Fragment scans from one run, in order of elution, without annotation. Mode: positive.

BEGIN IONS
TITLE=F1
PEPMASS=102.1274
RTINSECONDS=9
60.043 100
60.079 24
END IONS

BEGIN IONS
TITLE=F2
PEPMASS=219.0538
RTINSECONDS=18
54.985 3
56.964 14
71.948 8
71.954 2
98.970 100
116.979 51
118.079 2
133.091 3
134.988 50
152.998 17
158.987 9
159.021 7
159.040 2
176.996 25
177.032 49
195.005 68
195.042 53
203.132 16
END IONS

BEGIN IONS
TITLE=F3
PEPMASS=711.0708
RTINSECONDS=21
177.032 13
179.029 9
283.033 11
285.030 16
287.027 4
336.034 52
338.031 100
340.027 36
389.033 6
391.030 15
393.027 7
442.033 10
444.031 39
446.027 27
495.033 3
497.030 20
499.027 20
550.031 2
551.030 3
552.028 3
605.027 4
658.027 5
END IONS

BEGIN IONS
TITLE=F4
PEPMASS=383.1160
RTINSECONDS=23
120.966 8
136.940 100
202.969 39
218.943 62
284.972 57
300.946 83
366.978 2
END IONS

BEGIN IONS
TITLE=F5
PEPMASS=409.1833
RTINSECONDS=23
112.896 11
114.893 13
136.939 25
138.935 3
186.994 5
202.969 23
212.869 7
212.971 2
218.943 41
228.983 3
234.918 3
236.914 2
244.954 5
268.830 3
268.996 4
276.901 3
284.972 39
300.947 56
308.850 6
310.847 22
382.950 27
409.182 100
END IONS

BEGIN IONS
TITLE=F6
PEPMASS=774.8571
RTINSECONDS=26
136.940 13
218.943 18
234.915 13
300.944 20
302.945 8
316.921 38
318.923 11
332.896 10
392.907 7
398.923 10
480.924 19
482.927 17
496.899 28
578.905 24
580.899 19
594.874 34
660.899 13
676.874 22
687.261 100
700.837 13
760.884 23
774.856 43
END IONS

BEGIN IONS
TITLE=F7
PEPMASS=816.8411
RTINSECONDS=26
218.942 26
234.916 31
300.946 35
316.919 100
332.892 33
398.923 24
414.900 27
480.925 39
496.895 51
512.877 27
554.856 29
578.902 50
580.897 20
594.874 69
610.840 20
636.856 17
660.909 31
676.868 37
687.261 95
760.877 34
774.853 65
816.844 56
END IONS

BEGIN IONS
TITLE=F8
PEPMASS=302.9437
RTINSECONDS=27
94.929 9
136.940 66
137.091 3
138.938 100
138.959 6
144.928 4
160.080 3
160.903 12
198.991 7
202.970 11
218.943 78
220.941 28
221.029 7
241.007 5
258.937 8
285.188 6
300.946 48
300.969 14
301.080 9
301.109 5
301.160 31
302.945 34
END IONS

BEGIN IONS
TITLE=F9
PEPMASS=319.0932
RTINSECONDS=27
94.929 3
136.940 18
138.938 28
160.901 4
202.968 2
218.944 16
220.940 14
221.030 2
226.189 2
236.915 4
258.954 2
268.192 3
274.907 4
300.946 8
301.131 2
301.160 2
302.946 4
303.101 11
303.117 13
303.174 1
303.194 3
319.093 100
END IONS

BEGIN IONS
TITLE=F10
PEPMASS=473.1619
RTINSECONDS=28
136.937 2
425.135 100
447.249 46
447.285 10
473.164 37
END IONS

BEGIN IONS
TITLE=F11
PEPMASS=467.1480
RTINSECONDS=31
303.114 2
324.909 3
337.024 2
338.030 3
385.167 3
393.085 5
394.090 6
406.961 4
407.109 2
409.158 5
428.945 4
450.152 8
451.748 2
453.169 92
463.095 3
463.142 2
463.181 4
463.267 100
463.360 3
463.402 3
467.148 57
END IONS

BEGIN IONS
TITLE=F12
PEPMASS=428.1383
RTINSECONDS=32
147.068 4
267.122 3
268.123 11
282.111 3
356.261 4
357.267 9
368.002 2
374.274 3
375.280 6
387.183 3
388.184 100
405.140 3
405.177 2
405.217 28
428.137 63
END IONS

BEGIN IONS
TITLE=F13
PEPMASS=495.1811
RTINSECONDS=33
119.083 3
135.080 3
136.085 3
283.143 5
399.201 2
415.209 15
417.217 100
434.157 3
434.243 23
435.159 3
437.191 10
END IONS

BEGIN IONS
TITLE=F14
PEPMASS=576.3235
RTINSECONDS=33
184.073 16
417.214 3
437.192 2
439.200 7
453.166 4
521.195 3
521.251 2
521.307 100
558.317 11
576.328 60
END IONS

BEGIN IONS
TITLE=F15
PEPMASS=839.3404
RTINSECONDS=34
425.136 24
453.168 100
839.340 13
END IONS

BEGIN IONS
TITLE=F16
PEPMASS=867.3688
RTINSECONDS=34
451.724 4
453.166 100
454.058 7
454.079 3
454.245 6
454.381 7
454.411 6
454.556 18
454.723 11
454.881 8
455.058 6
867.369 23
END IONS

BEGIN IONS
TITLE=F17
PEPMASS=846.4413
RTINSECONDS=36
119.085 14
135.080 5
281.138 12
295.117 3
397.200 3
413.888 2
415.210 100
432.236 47
846.439 27
END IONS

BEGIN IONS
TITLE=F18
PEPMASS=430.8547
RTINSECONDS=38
119.086 9
120.089 8
121.095 4
133.064 50
135.079 6
136.081 3
151.072 3
279.123 4
281.138 3
283.145 4
297.133 18
395.290 2
413.191 2
414.192 4
415.210 86
415.249 3
417.216 100
417.261 3
419.013 2
END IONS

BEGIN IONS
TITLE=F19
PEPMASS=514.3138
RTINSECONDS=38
100.112 10
119.085 7
415.211 8
454.165 3
456.169 100
514.314 67
END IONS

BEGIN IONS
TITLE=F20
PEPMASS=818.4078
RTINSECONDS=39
119.085 12
135.080 4
281.137 6
331.128 2
387.188 20
404.209 6
415.209 100
432.237 53
437.192 3
453.165 57
516.329 5
535.165 6
818.418 24
END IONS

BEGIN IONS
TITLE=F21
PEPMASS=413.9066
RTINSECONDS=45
119.085 6
175.014 24
231.077 4
263.128 2
275.067 11
313.118 3
331.129 80
369.180 2
387.192 100
404.218 3
END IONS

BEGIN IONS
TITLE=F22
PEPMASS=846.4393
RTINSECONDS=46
119.085 9
135.080 2
281.138 6
415.211 100
432.238 30
846.442 13
END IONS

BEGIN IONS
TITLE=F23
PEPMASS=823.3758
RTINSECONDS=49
409.173 19
415.210 2
429.228 2
437.193 100
453.167 6
454.169 4
455.168 10
823.376 47
END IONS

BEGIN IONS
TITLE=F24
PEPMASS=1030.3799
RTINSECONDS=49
409.172 3
437.192 18
616.175 100
676.232 3
823.379 10
1030.377 32
END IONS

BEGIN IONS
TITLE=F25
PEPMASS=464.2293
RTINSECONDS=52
165.030 6
241.062 2
297.124 5
353.187 14
391.142 7
447.205 100
453.167 59
464.230 7
END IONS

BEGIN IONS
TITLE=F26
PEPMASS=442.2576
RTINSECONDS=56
119.085 17
135.079 2
263.126 4
303.117 2
397.200 8
415.208 9
437.193 100
442.257 33
END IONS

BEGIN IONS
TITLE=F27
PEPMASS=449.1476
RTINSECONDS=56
133.064 3
135.078 3
260.994 2
263.128 7
337.024 14
393.086 37
397.198 21
415.207 9
437.193 100
437.349 4
442.258 64
442.322 3
442.359 3
449.148 36
END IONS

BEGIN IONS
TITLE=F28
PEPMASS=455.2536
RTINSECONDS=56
59.062 38
119.086 4
135.080 2
163.014 3
175.016 4
240.154 2
260.993 9
263.131 9
274.961 3
315.094 3
337.021 36
337.044 2
393.087 55
397.207 23
415.208 6
437.191 69
442.260 59
449.147 69
449.258 6
453.142 3
453.721 3
455.253 100
END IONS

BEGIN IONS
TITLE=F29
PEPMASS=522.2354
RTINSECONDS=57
260.992 4
337.023 8
393.085 35
415.210 3
449.148 100
457.255 3
460.271 3
466.175 2
473.264 4
502.315 16
505.220 3
522.240 14
END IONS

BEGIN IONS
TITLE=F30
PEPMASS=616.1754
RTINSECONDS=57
260.993 1
337.023 4
393.085 11
449.148 20
498.148 1
502.315 2
505.226 1
509.206 1
522.239 2
557.161 9
614.212 1
616.177 100
END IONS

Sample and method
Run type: pooled QC
Data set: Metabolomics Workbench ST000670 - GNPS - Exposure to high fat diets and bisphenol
